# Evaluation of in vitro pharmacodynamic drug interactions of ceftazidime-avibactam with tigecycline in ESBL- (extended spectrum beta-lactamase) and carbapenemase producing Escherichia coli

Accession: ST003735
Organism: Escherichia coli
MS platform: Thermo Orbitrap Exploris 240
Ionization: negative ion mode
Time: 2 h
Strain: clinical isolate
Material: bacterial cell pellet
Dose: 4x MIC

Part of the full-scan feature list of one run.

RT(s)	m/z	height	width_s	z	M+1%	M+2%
687	158.9393	4.3e5	59	-	-	-
687	73.5677	4.2e5	5	-	-	-
687	306.0404	2.6e5	7	1	13	-
687	744.1047	2.4e5	7	1	23	-
687	309.0400	1.3e5	7	-	-	-
687	60.0066	1.1e5	5	-	-	-
687	698.0781	8.6e4	7	-	-	-
689	735.1100	1.8e5	6	2	75	-
689	809.1545	3.0e5	7	1	32	-
689	201.9815	2.6e5	8	-	-	-
689	146.0699	1.7e5	5	-	-	-
689	831.1367	1.7e5	6	1	29	-
689	414.5473	1.3e5	8	2	38	-
689	814.1714	1.0e5	5	-	-	-
689	78.9591	8.7e4	8	-	-	-
690	404.0581	1.1e6	7	-	-	-
690	133.0523	7.3e5	4	-	-	-
690	808.1180	2.5e5	6	1	25	7
690	217.0831	1.8e5	5	-	-	-
690	404.5538	9.9e4	8	2	43	-
690	168.0280	5.5e5	7	1	6	-
690	106.0696	3.9e5	6	-	-	-
690	228.0491	2.0e5	7	-	-	-
690	173.0447	1.9e5	7	-	-	-
690	165.9603	1.6e5	7	-	-	-
690	746.1008	1.4e5	6	2	59	-
691	183.9709	1.4e6	7	1	5	2
691	245.9713	1.3e6	8	1	4	3
691	128.0355	1.3e6	4	1	6	1
691	315.0813	1.0e6	5	1	12	-
691	102.0562	8.1e5	5	1	4	-
691	150.0594	7.2e5	5	-	-	-
691	320.0980	6.7e5	5	1	7	-
691	187.9843	4.4e5	9	-	-	-
691	331.0553	2.7e5	4	-	-	-
691	98.0248	2.7e5	4	-	-	-
691	342.0802	2.1e5	5	-	-	-
691	336.0721	1.6e5	5	-	-	-
691	184.9711	1.6e5	8	-	-	-
691	325.1148	1.2e5	5	-	-	-
691	244.0141	8.6e4	6	-	-	-
691	359.0456	7.9e4	5	-	-	-
691	233.0659	7.7e4	7	-	-	-
691	188.9845	7.3e4	6	-	-	-
691	243.9768	7.2e4	7	-	-	-
692	250.9881	4.9e5	8	-	-	-
692	191.0199	3.2e5	11	-	-	-
692	245.1144	2.9e5	9	-	-	-
692	337.0634	2.7e5	6	1	9	-
692	180.9910	2.2e5	9	1	6	-
692	132.8680	2.0e5	37	-	-	-
692	246.9713	1.5e5	6	-	-	-
692	353.0375	1.4e5	5	-	-	-
692	227.9608	1.4e5	9	-	-	-
692	152.0599	1.3e5	5	-	-	-
692	358.0543	1.0e5	4	-	-	-
692	205.9949	9.5e4	6	-	-	-
692	151.0888	7.2e4	4	-	-	-
692	133.0144	3.7e5	17	-	-	-
692	100.9337	1.5e5	6	-	-	-
692	102.0383	1.0e5	11	-	-	-
692	218.0672	9.4e4	8	-	-	-
692	205.0355	7.8e4	12	-	-	-
692	136.8633	7.5e4	8	-	-	-
693	83.0252	4.0e5	42	-	-	-
693	364.0623	7.4e4	5	-	-	-
693	133.9919	7.4e4	27	-	-	-
694	163.0403	2.8e5	6	1	13	-
694	231.0237	1.2e5	4	-	-	-
694	106.0412	1.2e5	4	-	-	-
694	91.0554	9.3e4	6	-	-	-
694	89.0245	3.8e5	42	-	-	-
694	305.0790	3.2e5	4	-	-	-
694	310.0958	1.3e5	4	-	-	-
694	181.0509	1.2e5	5	-	-	-
694	218.9424	8.9e4	9	-	-	-
695	304.9793	8.4e4	17	-	-	-
695	61.0182	2.1e6	2	-	-	-
695	327.0611	7.8e4	6	-	-	-
696	132.0304	5.0e5	5	1	6	-
696	91.0506	2.6e5	9	-	-	-
696	235.9691	1.6e5	6	-	-	-
696	311.0507	9.3e4	6	-	-	-
697	135.0405	2.7e5	8	-	-	-
697	218.0469	1.1e5	8	-	-	-
697	61.0182	2.1e6	2	-	-	-
697	136.8918	6.0e5	6	-	-	-
697	295.0767	5.1e5	6	-	-	-
697	165.0195	3.9e5	36	-	-	-
697	195.9061	2.7e5	16	1	12	-
697	135.8950	2.2e5	13	1	9	38
697	132.9004	1.0e5	11	-	-	-
697	192.9116	1.0e5	17	-	-	-
697	103.0038	7.7e4	20	-	-	-
698	194.9060	2.0e6	17	-	-	-
698	134.8948	1.9e6	16	-	-	-
698	236.9530	4.9e5	24	-	-	-
699	221.0214	4.5e5	10	-	-	-
699	251.9847	1.6e5	11	-	-	-
699	240.0289	9.7e4	12	-	-	-
700	274.1047	1.1e5	9	1	14	-
700	61.9891	9.9e4	3	-	-	-
701	155.0019	5.5e5	33	-	-	-
702	61.0182	2.0e6	3	-	-	-
703	345.0109	7.9e4	7	-	-	-
704	73.0296	4.5e5	6	-	-	-
704	127.0015	2.4e5	31	-	-	-
704	179.0383	1.4e5	23	-	-	-
704	91.0303	8.0e4	16	-	-	-
704	231.0988	1.3e6	8	1	8	-
704	89.0245	3.5e5	14	-	-	-
704	243.0625	8.0e4	9	-	-	-
705	61.0182	2.1e6	6	-	-	-
705	146.9661	9.6e5	4	-	-	-
705	116.9287	5.2e5	25	-	-	-
706	279.0601	7.4e4	5	-	-	-
707	156.9911	5.0e5	11	-	-	-
707	136.8919	3.4e5	7	-	-	-
709	61.0182	2.0e6	3	-	-	-
709	117.0195	1.2e6	3	-	-	-
709	83.0252	3.7e5	7	-	-	-
709	172.9581	2.1e5	19	-	-	-
709	73.0296	6.2e5	3	-	-	-
710	146.9661	1.5e6	4	-	-	-
710	73.0296	8.7e5	6	-	-	-
710	119.9472	8.9e4	13	-	-	-
711	155.0020	5.2e5	9	-	-	-
712	156.9911	4.8e5	30	-	-	-
714	174.0410	4.7e5	7	1	6	-
714	145.0508	1.0e5	11	-	-	-
714	61.0182	2.1e6	10	-	-	-
714	117.0359	1.2e5	3	-	-	-
715	117.0028	2.0e5	6	-	-	-
715	179.0384	1.4e5	16	-	-	-
716	155.0020	5.6e5	14	-	-	-
716	117.0166	2.3e5	7	-	-	-
716	221.0045	1.1e5	13	-	-	-
718	117.0164	3.9e5	6	-	-	-
718	236.9785	7.2e4	13	-	-	-
719	99.0089	1.0e6	8	1	5	-
719	279.0100	1.7e5	7	-	-	-
719	74.0329	1.6e5	9	-	-	-
719	316.9660	1.1e5	7	-	-	-
719	60.0172	1.0e5	4	-	-	-
719	294.9840	8.7e4	6	-	-	-
720	201.9972	9.9e5	8	1	7	-
720	257.0281	7.0e5	6	1	10	-
720	199.0226	1.8e5	9	-	-	-
720	300.9920	1.4e5	6	-	-	-
720	397.0374	8.1e4	4	-	-	-
720	216.9448	6.5e5	8	-	-	-
720	273.0021	1.9e5	5	-	-	-
720	217.9450	9.5e4	8	-	-	-
721	171.0066	5.1e5	7	1	6	-
722	117.0230	2.3e5	6	-	-	-
722	117.0210	8.9e5	4	-	-	-
722	117.0234	1.9e5	3	-	-	-
722	117.0377	1.6e5	2	-	-	-
724	101.0245	6.5e5	3	-	-	-
724	229.0121	2.6e5	6	1	7	-
724	401.0164	1.4e5	9	1	14	-
725	67.3422	7.3e4	3	-	-	-
725	347.0404	6.3e5	7	1	13	2
725	229.9920	9.4e4	5	-	-	-
725	227.9370	9.1e4	5	-	-	-
726	101.0245	1.1e6	3	1	3	-
727	61.0182	2.1e6	6	-	-	-
727	628.0562	5.7e5	6	1	18	4
727	155.0019	5.6e5	3	-	-	-
727	136.8919	3.7e5	14	-	-	-
727	644.0301	1.7e5	6	1	20	12
727	67.3423	1.5e5	3	-	-	-
727	636.0431	9.7e4	4	1	26	-
727	168.9910	8.6e4	6	-	-	-
727	237.9531	7.5e4	28	-	-	-
727	116.9287	5.9e5	25	-	-	-
727	302.5338	5.3e5	6	2	23	-
727	158.9393	3.1e5	25	-	-	-
728	83.0252	3.5e5	17	-	-	-
728	65.0146	1.6e5	16	-	-	-
728	235.9538	1.1e5	25	-	-	-
729	286.9122	9.2e4	25	-	-	-
729	232.9249	8.5e4	19	-	-	-
729	313.9312	1.1e5	25	-	-	-
729	196.9945	9.2e4	25	-	-	-
731	61.0182	2.1e6	4	-	-	-
731	131.0352	1.8e5	17	1	7	-
731	172.9581	2.3e5	23	-	-	-
732	146.9661	1.5e6	4	-	-	-
732	243.0988	2.8e5	6	1	11	-
732	155.0019	5.2e5	3	-	-	-
732	306.0499	3.1e5	7	1	10	-
733	119.9472	9.1e4	13	-	-	-
734	313.0446	3.3e5	6	1	9	-
734	337.0560	1.4e5	7	1	11	-
736	147.0301	1.3e6	3	-	-	-
737	247.0938	2.2e5	6	1	9	-
737	410.0280	9.9e4	8	1	11	-
737	129.0195	2.3e5	3	-	-	-
737	179.0384	1.6e5	18	-	-	-
